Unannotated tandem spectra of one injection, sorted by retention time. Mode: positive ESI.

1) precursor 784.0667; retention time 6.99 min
86.0965 1
124.9999 2
184.0732 100
185.0755 4
760.5808 3
761.5861 2
762.5843 1
763.5920 1
764.5933 1
782.0776 2

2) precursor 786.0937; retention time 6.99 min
86.0979 4
125.0004 10
166.0629 2
184.0732 100
184.8497 2
184.9628 5
185.0717 1
185.1692 2
502.3265 3
506.3567 3
520.3394 1
524.3694 8
603.5334 3
784.0725 21

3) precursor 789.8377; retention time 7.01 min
124.9999 3
184.0734 100
185.0764 49
186.0777 36
187.0805 5
786.5957 2
787.0693 7
787.5995 3

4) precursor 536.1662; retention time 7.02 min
73.0485 2
147.0652 12
149.0457 3
207.0309 2
221.0843 7
223.0631 2
248.9869 1
265.0190 3
281.0512 87
297.0836 1
299.0610 9
326.9660 15
341.0164 11
355.0669 1
415.0374 25
503.1064 34
519.1368 24
536.1649 100

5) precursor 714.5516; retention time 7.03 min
280.2985 3
293.2834 3
325.2701 1
337.2736 48
339.2880 1
369.3548 1
378.2755 24
383.3259 1
390.2849 1
441.3209 4
452.3321 1
455.3311 2
460.2834 4
551.4965 8
573.5236 14
696.5228 3
696.5404 1
714.5415 100

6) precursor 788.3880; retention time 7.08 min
86.0980 2
125.0002 5
184.0733 100
185.0764 45
186.0780 19
786.0624 10

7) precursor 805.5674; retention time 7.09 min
184.0737 7
185.0748 2
186.0780 1
502.3287 8
506.3571 8
603.5346 4
622.5137 1
663.4384 3
746.5026 1
746.5245 1
746.5477 1
747.5954 4
765.4743 1
786.6008 5
787.6078 2
788.6165 3
802.9757 1
805.5727 100

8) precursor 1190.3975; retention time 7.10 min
184.0735 6
625.5023 1
749.5027 3
758.5647 1
760.5849 2
771.6364 1
774.5981 19
775.6006 2
782.5917 1
786.5990 100
787.5997 13
788.6031 2
808.5811 70
809.5860 8
810.6027 3
811.5996 1
812.5988 1
834.6045 1

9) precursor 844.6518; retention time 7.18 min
184.0734 11
786.5973 100
844.6467 19

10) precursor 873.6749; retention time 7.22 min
184.0730 11
185.0768 3
186.0781 2
786.6104 1
812.6162 2
814.6176 15
815.6223 100

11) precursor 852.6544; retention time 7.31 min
184.0731 11
792.5002 1
794.6017 100
852.6501 24

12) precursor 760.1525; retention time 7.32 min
86.0983 2
125.0008 3
184.0741 100
185.0769 8
741.6290 2
742.6294 2
758.1959 2

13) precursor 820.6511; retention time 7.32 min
184.0734 16
762.5975 100

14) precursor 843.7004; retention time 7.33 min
184.0744 19
785.5765 3
785.6506 100
843.6960 15

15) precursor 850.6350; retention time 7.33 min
184.0736 10
185.0740 1
343.1912 1
747.4615 2
763.6023 2
790.5011 38
790.5682 1
791.5118 3
791.6153 1
792.6180 7
833.6180 1
850.6292 100

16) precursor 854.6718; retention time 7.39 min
184.0730 12
796.6189 100
854.6710 13

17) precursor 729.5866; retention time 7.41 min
294.3158 4
295.3184 4
307.2986 6
308.3034 5
337.2741 98
338.2776 100
339.2896 4
340.2934 4
392.2924 49
393.2963 47
460.2835 6
461.2853 7
467.3329 2
570.5302 2
587.5350 4
588.5426 55
711.5516 7
727.2145 2

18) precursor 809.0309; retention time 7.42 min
124.9996 3
184.0735 72
185.0775 4
524.3859 3
605.5528 6
624.5651 7
625.5229 5
625.5745 30
626.5674 3
667.5618 3
748.5655 6
749.4975 3
749.5609 56
750.5648 5
762.5995 7
785.6472 3
788.6123 100
789.6166 20

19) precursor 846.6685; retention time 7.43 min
184.0736 11
788.6118 100
846.6572 19

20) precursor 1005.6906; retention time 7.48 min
184.0735 11
810.5931 2
811.5914 7
811.6646 100
1005.6911 26

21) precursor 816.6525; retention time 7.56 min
184.0732 58
185.0761 11
186.0778 4
758.5681 100
814.0099 2

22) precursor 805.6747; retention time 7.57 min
184.0728 24
185.0777 1
664.5622 1
736.5590 1
737.5651 1
746.6065 1
747.6058 12
762.5936 1
773.6463 1
774.6492 1
788.6247 1
789.6225 1
795.6297 2
796.6334 1
799.6471 1
800.6725 2
805.6727 100

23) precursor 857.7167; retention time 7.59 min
184.0734 16
798.6346 3
799.6554 100

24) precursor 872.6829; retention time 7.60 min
184.0735 10
814.6285 100
872.6750 23

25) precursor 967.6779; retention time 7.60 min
184.0733 13
773.6472 100
967.6730 21

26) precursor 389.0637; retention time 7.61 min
116.9682 26
134.9790 5
152.9885 2
195.0365 100
329.0080 1
371.0555 20
389.0674 6

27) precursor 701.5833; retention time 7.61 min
59.0629 8
184.0740 21
338.2834 2
371.1013 2
603.5161 3
701.5739 100

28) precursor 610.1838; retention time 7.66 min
147.0654 2
221.0839 9
263.2377 2
266.9991 8
281.0519 10
311.2585 3
313.2740 27
326.9689 2
337.2733 23
339.2896 3
355.0701 52
400.9831 6
415.0346 4
489.0584 2
575.5009 49
577.1269 3
593.5116 3
610.1827 100

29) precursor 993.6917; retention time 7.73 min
184.0733 12
798.6318 1
799.6662 100
933.6373 1
993.6873 24

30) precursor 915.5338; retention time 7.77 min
59.0638 4
184.0731 4
195.0382 11
253.0891 27
707.4493 2
721.5030 100
787.6629 2
810.6414 4
815.6704 2
821.6446 2
835.6437 4
849.6375 3
857.4799 3
857.5063 3
857.6061 2
857.6467 10
897.6183 4
915.5361 9

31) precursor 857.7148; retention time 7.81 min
184.0737 17
798.6337 1
799.6630 100
857.7172 16

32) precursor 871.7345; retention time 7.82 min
184.0739 18
795.6713 2
811.0695 1
813.6801 100
871.7335 12

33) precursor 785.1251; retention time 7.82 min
86.1013 1
124.9998 2
184.0735 100
185.0783 3
580.5402 4
602.5250 7
643.5839 2
643.6125 2
767.6442 3
783.0532 3

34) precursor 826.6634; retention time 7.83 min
184.0737 10
185.0772 2
252.2698 1
264.2681 4
616.5969 2
626.5918 1
628.6014 11
630.6216 2
646.6108 14
664.6254 2
750.5732 1
767.5556 3
768.5849 5
808.6619 35
813.6977 1
815.6962 1
816.6884 1
826.6620 100

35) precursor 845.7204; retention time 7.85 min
184.0734 20
769.6536 1
787.6629 100
845.7177 14

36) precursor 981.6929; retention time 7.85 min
184.0735 14
787.6656 100
981.6932 21

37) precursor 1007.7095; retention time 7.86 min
184.0733 12
813.6816 100
1007.7095 21

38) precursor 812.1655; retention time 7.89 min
184.0731 100
185.0755 5
626.5799 10
627.5844 9
628.5854 7
652.5967 11
653.6014 9
750.5729 21
751.5736 18
752.5831 11
753.5546 7
776.5896 21
777.5891 18
787.6635 63
788.6682 57
809.6449 98
810.6514 81
812.1599 33

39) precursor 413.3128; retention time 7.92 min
162.9452 16
184.0766 3
218.0184 2
222.0197 7
232.9827 25
236.2367 9
240.0293 4
250.9928 5
264.2716 10
293.0040 31
294.0068 3
311.0116 8
353.0138 7
378.2950 5
395.2947 3
396.3243 2
404.3044 29
413.3099 100

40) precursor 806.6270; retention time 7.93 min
184.0734 4
361.2755 6
387.2891 11
392.2917 1
415.3251 1
420.3232 5
446.3381 4
484.2772 1
510.2969 1
665.5856 8
748.6197 16
788.6080 1
806.6263 100

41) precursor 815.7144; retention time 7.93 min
125.0002 3
184.0734 100
185.0765 33
186.0777 13
797.6776 9
813.0671 5

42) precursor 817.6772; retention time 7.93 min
184.0737 100
185.0762 19
186.0795 9
637.6196 5
655.6312 11
758.5693 6
759.5668 82

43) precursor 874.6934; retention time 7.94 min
184.0735 23
185.0778 1
815.5926 1
815.6902 4
816.6517 100

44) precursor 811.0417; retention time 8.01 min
184.0733 10
217.0158 4
252.2695 2
264.2674 27
600.6039 2
612.6041 13
614.6259 2
617.5062 7
627.5876 7
628.5836 2
628.6133 2
630.6178 47
631.6121 3
648.6275 6
751.5822 14
752.5806 3
792.6655 100
793.6606 4

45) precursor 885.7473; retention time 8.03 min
184.0731 13
825.6682 2
826.6681 2
827.6920 100
885.7401 14

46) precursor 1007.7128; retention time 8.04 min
184.0733 12
617.5120 1
710.5675 1
813.6802 100
1007.7004 26

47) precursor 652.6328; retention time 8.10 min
58.8881 1
59.0634 14
236.2394 2
264.2696 1
355.2852 8
379.2819 2
435.3405 1
435.3609 1
519.4429 3
547.4674 1
575.4888 1
575.5060 3
576.5649 4
617.5375 1
634.6042 1
634.6271 1
650.5436 1
652.6312 100

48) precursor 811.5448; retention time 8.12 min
184.0733 71
185.0777 4
217.0183 22
262.2524 13
263.2575 8
264.2695 3
613.6063 11
615.6267 4
617.5074 52
628.5959 9
630.6135 6
631.6215 41
649.6288 4
670.6122 3
752.5229 3
752.5833 28
793.6675 100
811.5449 42

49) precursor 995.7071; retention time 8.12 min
184.0735 12
801.6804 100
995.7067 22

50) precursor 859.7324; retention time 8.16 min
184.0732 17
801.6793 100
859.7304 16

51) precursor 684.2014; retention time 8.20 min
73.0485 1
147.0656 2
207.0331 2
221.0847 5
225.0437 1
267.0009 2
281.0511 3
295.1028 1
324.9880 1
341.0181 17
355.0701 12
359.0273 1
400.9844 2
429.0880 28
445.1231 1
475.0000 1
489.0564 1
684.2008 100

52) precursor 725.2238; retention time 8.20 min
59.0637 19
362.2746 1
369.3477 2
427.0025 8
445.0167 1
473.0446 2
542.4871 2
603.0255 7
603.0420 1
621.0380 22
637.0472 1
637.0632 1
643.5308 6
643.5699 2
664.9914 3
665.0161 3
666.4784 3
725.2263 100

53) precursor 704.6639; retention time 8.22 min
59.0629 12
184.0728 4
185.0750 1
262.2547 1
610.5869 1
628.6013 4
704.6631 100

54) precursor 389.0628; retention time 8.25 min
116.9682 30
134.9784 4
152.9884 2
195.0368 100
329.0097 1
371.0559 22
389.0661 6

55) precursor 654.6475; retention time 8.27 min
59.0631 21
60.0677 1
262.2517 1
340.2989 1
578.5992 2
581.2326 1
596.5301 1
596.5860 1
596.6127 1
637.3041 2
654.6485 100

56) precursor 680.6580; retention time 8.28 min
59.0636 17
427.0091 9
439.1957 4
445.0178 2
495.2643 24
551.3244 23
565.5187 2
603.0209 5
603.0447 1
607.3860 34
621.0389 10
645.5447 1
662.5718 2
663.4504 100
680.6594 70

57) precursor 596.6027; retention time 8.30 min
238.2496 3
254.2812 2
256.2656 4
266.2864 6
274.2760 2
284.2916 12
302.3047 7
312.3269 2
340.3536 5
369.3500 2
560.5814 7
578.5856 65
578.7226 2
579.5072 2
581.5645 2
596.5961 100

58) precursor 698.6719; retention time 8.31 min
59.0629 15
264.2664 7
369.3503 16
551.5015 10
622.6241 11
680.6394 11
698.6659 100

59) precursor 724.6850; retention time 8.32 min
59.0616 16
59.0766 3
361.2724 12
427.3415 7
577.5067 9
583.5215 6
666.6324 11
724.6851 100

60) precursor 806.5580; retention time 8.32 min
184.0724 14
185.0732 1
186.0759 1
195.0344 1
387.2888 1
446.3193 1
601.5073 1
623.4863 2
623.5040 2
695.3110 1
748.6154 7
748.6529 2
771.4307 1
771.6440 1
774.5973 1
795.6176 1
796.6387 1
806.5612 100

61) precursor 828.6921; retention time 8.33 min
184.0730 19
185.0759 2
252.2695 1
264.2681 5
282.2794 1
384.3808 1
618.6163 2
630.6158 13
632.6354 2
648.6260 14
666.6407 2
770.5972 2
810.6788 38
815.6985 2
816.6953 2
817.7052 2
818.7057 1
828.6932 100

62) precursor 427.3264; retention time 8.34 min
86.0990 2
95.0871 1
136.9345 2
162.9476 13
180.9576 2
184.0792 2
222.0198 5
240.0326 1
264.2715 9
295.1966 1
308.2108 1
324.3194 2
376.3928 1
404.3115 1
412.3298 1
418.3230 27
418.8317 2
427.3262 100

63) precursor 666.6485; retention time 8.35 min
59.0634 8
252.2684 1
262.2513 1
264.2613 1
282.2771 1
282.2881 1
300.2867 2
311.2945 3
337.2741 4
369.3338 5
590.5779 1
630.5848 1
630.6132 3
631.5614 15
648.6248 23
649.5664 1
664.5004 1
666.6418 100

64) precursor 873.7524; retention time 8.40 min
184.0737 17
797.6870 1
815.6954 100
873.7492 14

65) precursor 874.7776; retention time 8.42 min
184.0737 15
185.0764 2
815.5886 1
815.6935 8
816.6987 100

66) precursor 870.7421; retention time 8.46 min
59.0633 3
184.0741 3
264.2683 1
614.6191 1
632.6312 6
650.6412 1
794.6825 13
812.6120 13
812.6852 4
837.6747 1
838.6791 1
839.6824 1
852.7274 1
870.7443 100

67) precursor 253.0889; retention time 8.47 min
59.0635 45
88.9379 3
114.9532 2
116.9687 70
134.9789 6
152.9886 2
195.0367 100
253.0895 11

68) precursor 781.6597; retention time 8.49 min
59.0625 6
184.0732 2
282.2806 2
306.2815 2
361.2694 1
385.2776 2
468.4003 1
598.4828 3
598.5349 2
630.6041 1
640.5802 1
648.6265 2
721.5824 13
722.4861 6
722.5485 3
746.6455 2
764.5297 3
781.6633 100

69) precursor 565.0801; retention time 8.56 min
116.9686 2
195.0360 22
268.9502 3
294.9999 1
310.9973 6
329.0070 11
353.0409 3
371.0556 100
565.0826 7

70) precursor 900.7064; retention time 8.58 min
59.0631 7
184.0738 3
195.0361 28
253.0893 100
695.6329 4
706.6812 20
717.6145 22
840.6877 9
841.6037 93
842.6685 6
842.7391 4

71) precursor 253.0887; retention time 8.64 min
59.0635 45
88.9374 3
114.9535 3
116.9685 70
134.9785 6
152.9884 3
195.0360 100
253.0888 11

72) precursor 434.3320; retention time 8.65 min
86.1011 5
162.9437 17
195.0346 7
222.0172 6
240.0073 4
264.2670 10
278.2987 2
302.2062 9
314.9825 4
315.2184 6
320.1927 5
321.2150 1
375.0063 4
413.8277 17
417.1865 1
425.3306 23
425.8342 11
434.3325 100

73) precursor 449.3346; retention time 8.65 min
59.0633 100
116.9708 14
195.0334 11
196.0342 9
197.0449 13
253.0966 4
254.0922 4
255.0898 4
373.0588 10
419.3374 33
428.3412 8
428.8291 6

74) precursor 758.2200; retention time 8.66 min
147.0654 2
184.0731 9
207.0300 1
221.0839 4
267.0009 1
281.0518 15
295.1016 1
299.0592 1
326.9643 2
341.0158 8
355.0689 6
415.0327 5
429.0882 9
489.0548 1
503.1071 13
741.1732 1
755.7788 1
758.2193 100

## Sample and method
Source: Homo sapiens
Clinical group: healthy control
Material: fasted plasma
Method: positive mode QTOF
Project: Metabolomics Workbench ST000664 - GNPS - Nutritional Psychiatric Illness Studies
